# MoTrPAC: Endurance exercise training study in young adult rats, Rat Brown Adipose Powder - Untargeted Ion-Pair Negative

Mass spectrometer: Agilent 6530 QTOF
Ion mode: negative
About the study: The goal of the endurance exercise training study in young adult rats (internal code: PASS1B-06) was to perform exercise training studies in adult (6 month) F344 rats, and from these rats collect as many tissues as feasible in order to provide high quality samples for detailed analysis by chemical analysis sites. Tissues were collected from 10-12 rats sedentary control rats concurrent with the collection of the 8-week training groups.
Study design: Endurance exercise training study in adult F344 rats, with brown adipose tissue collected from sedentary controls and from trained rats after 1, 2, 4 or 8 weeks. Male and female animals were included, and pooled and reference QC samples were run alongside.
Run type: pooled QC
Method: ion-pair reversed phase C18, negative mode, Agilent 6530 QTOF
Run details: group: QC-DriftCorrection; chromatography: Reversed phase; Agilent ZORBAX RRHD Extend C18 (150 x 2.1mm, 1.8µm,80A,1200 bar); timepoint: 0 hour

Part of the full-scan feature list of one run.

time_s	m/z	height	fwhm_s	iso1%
88	458.045	2.0e3	11	-
89	274.061	5.0e3	11	-
89	296.135	2.9e3	10	-
89	239.116	2.9e3	15	-
89	129.020	2.9e3	10	-
89	431.094	2.7e3	9	-
89	374.037	2.7e3	11	-
89	982.991	2.3e3	44	-
90	355.060	3.9e3	9	-
90	356.066	3.2e3	8	-
90	377.042	2.4e3	9	-
90	438.067	2.1e3	7	-
91	361.078	2.7e3	10	-
91	456.040	2.3e3	7	-
92	669.144	2.4e3	13	-
93	314.028	4.3e3	15	-
94	788.180	2.1e3	9	-
94	806.069	2.0e3	16	35
94	784.085	2.0e3	15	-
95	627.097	4.1e3	8	-
95	649.081	1.9e3	16	-
96	466.013	4.4e3	9	-
96	222.015	3.7e3	19	-
96	790.097	2.8e3	14	-
96	909.134	2.6e3	14	-
96	951.182	2.0e3	14	-
97	460.003	3.6e3	12	-
97	768.116	3.1e3	15	-
97	239.938	2.7e3	10	-
97	623.003	2.7e3	11	-
97	337.956	2.6e3	15	-
97	318.986	2.5e3	17	-
97	607.031	2.3e3	8	-
97	969.067	1.9e3	14	-
97	601.019	1.9e3	9	-
97	1088.104	1.9e3	10	-
98	444.032	6.7e3	8	-
98	481.986	2.6e3	8	-
98	298.001	2.5e3	8	-
98	255.952	2.3e3	12	-
99	383.097	4.8e3	6	-
99	400.982	3.9e3	10	-
99	378.999	3.7e3	8	32
99	585.051	3.0e3	7	-
99	477.972	2.0e3	11	-
99	419.959	1.9e3	9	-
100	385.015	2.5e3	11	-
100	333.121	2.0e3	9	-
100	422.967	2.0e3	7	-
101	352.019	2.0e3	7	-
102	319.984	5.0e3	12	-
102	243.062	3.6e3	9	-
102	401.986	3.0e3	9	-
102	390.967	2.0e3	8	-
103	193.024	2.3e3	9	-
103	269.010	2.1e3	7	-
104	245.030	2.1e3	6	-
104	308.963	2.0e3	5	-
105	282.054	3.4e3	5	-
105	409.017	2.2e3	11	-
106	326.002	3.2e3	17	-
106	491.020	2.8e3	10	48
106	263.985	2.7e3	9	-
106	211.001	2.3e3	13	-
106	393.048	2.0e3	12	-
107	324.006	5.0e3	10	-
107	311.045	3.8e3	9	-
107	401.080	3.0e3	7	-
107	490.010	2.8e3	11	-
107	483.989	2.6e3	29	-
108	477.066	6.7e3	7	-
108	394.053	3.7e3	10	-
108	295.041	3.5e3	7	-
108	481.993	3.4e3	14	-
108	413.036	3.3e3	7	-
108	484.090	2.9e3	4	-
108	476.058	2.6e3	9	-
108	415.035	2.3e3	7	-
108	573.018	2.2e3	10	-
108	641.074	2.1e3	6	60
108	482.079	2.0e3	7	-
109	233.021	5.5e3	7	-
109	559.069	4.6e3	8	29
109	328.107	4.1e3	8	-
109	495.038	4.1e3	7	-
109	563.997	4.0e3	11	47
109	312.050	3.3e3	11	-
109	577.043	2.8e3	8	42
109	546.025	2.6e3	13	-
109	566.095	2.5e3	5	-
109	483.082	2.5e3	7	-
109	497.036	2.4e3	7	-
109	653.025	2.3e3	8	-
109	648.098	2.2e3	6	-
109	628.026	2.2e3	13	-
109	523.978	2.1e3	10	55
109	659.044	2.0e3	9	51
110	395.062	7.9e3	7	22
110	470.039	7.2e3	10	-
110	406.009	6.3e3	9	-
110	488.013	5.2e3	9	-
110	552.042	3.9e3	10	49
110	570.014	3.4e3	10	59
110	408.005	3.3e3	10	-
110	464.019	3.2e3	22	-
110	646.002	3.1e3	9	-
110	469.030	2.0e3	22	-
111	286.104	2.2e3	9	-
111	670.007	1.9e3	5	-
112	143.992	4.2e3	21	-
112	61.989	2.4e3	50	-
113	146.966	3.7e3	23	-
113	340.996	2.4e3	19	-
113	206.010	2.4e3	22	-
113	116.972	2.2e3	14	-
113	352.947	2.0e3	8	-
115	236.972	5.3e3	25	-
115	387.027	3.3e3	26	-
115	614.928	2.4e3	17	-
116	296.901	2.6e3	17	-
117	434.951	3.5e3	17	-
117	598.957	2.7e3	18	54
117	576.940	2.4e3	10	-
117	534.927	2.0e3	10	-
118	574.951	4.1e3	18	-
118	532.926	2.6e3	19	-
118	374.928	2.3e3	22	-
118	714.958	2.3e3	17	-
118	394.962	2.2e3	26	-
119	316.979	4.8e3	27	-
119	656.953	3.5e3	19	-
119	550.889	2.4e3	15	-
119	512.933	2.3e3	14	-
119	232.870	2.1e3	18	-
119	662.982	1.9e3	18	-
120	392.966	5.5e3	20	-
120	482.983	4.2e3	19	-
120	592.938	3.2e3	14	51
120	640.970	2.7e3	16	-
120	627.018	2.4e3	17	-
121	538.999	6.2e3	17	-
121	638.974	5.4e3	17	-
121	498.982	4.7e3	14	-
121	492.959	3.3e3	8	-
121	632.956	2.7e3	18	-
121	505.000	2.7e3	19	-
121	720.977	2.5e3	18	-
121	614.988	2.4e3	14	-
121	796.960	2.2e3	13	-
121	450.920	2.1e3	17	-
121	658.945	2.0e3	13	-
122	480.985	8.7e3	18	-
122	474.969	7.2e3	20	25
122	250.972	5.8e3	8	-
122	416.976	5.1e3	15	-
122	414.977	4.6e3	10	-
122	422.998	4.0e3	18	-
122	332.975	3.8e3	10	-
122	321.019	3.4e3	10	-
122	516.954	3.2e3	18	-
122	496.973	3.2e3	11	-
122	576.946	3.0e3	14	-
122	572.967	2.9e3	8	-
122	293.021	2.7e3	12	-
122	223.020	2.5e3	20	-
122	554.983	2.2e3	11	-
122	514.954	2.0e3	14	-
122	590.947	2.0e3	5	-
123	374.993	9.0e3	17	-
123	398.982	7.1e3	21	25
123	456.996	6.9e3	16	-
123	397.005	6.3e3	9	-
123	375.021	5.8e3	8	15
123	1037.931	4.9e3	123	-
123	510.935	4.0e3	16	35
123	490.966	3.3e3	8	-
123	315.003	3.2e3	8	-
123	492.951	2.8e3	16	-
123	252.968	2.5e3	10	-
123	674.940	2.3e3	15	-
123	703.001	2.2e3	15	-
123	233.000	2.1e3	9	-
123	616.927	2.1e3	15	-
123	632.894	2.0e3	18	-
123	696.988	2.0e3	16	-
123	654.954	2.0e3	15	-
123	594.938	2.0e3	17	-
123	378.905	1.9e3	13	-
124	556.971	8.4e3	18	27
124	135.032	7.3e3	13	-
124	545.016	4.5e3	17	-
124	621.001	4.2e3	17	-
124	562.988	3.9e3	19	-
124	479.000	3.9e3	7	-
124	305.024	3.1e3	18	-
124	334.974	3.0e3	14	-
124	580.984	3.0e3	17	-
124	318.976	2.9e3	25	-
124	560.994	2.4e3	12	-
124	403.019	2.2e3	11	-
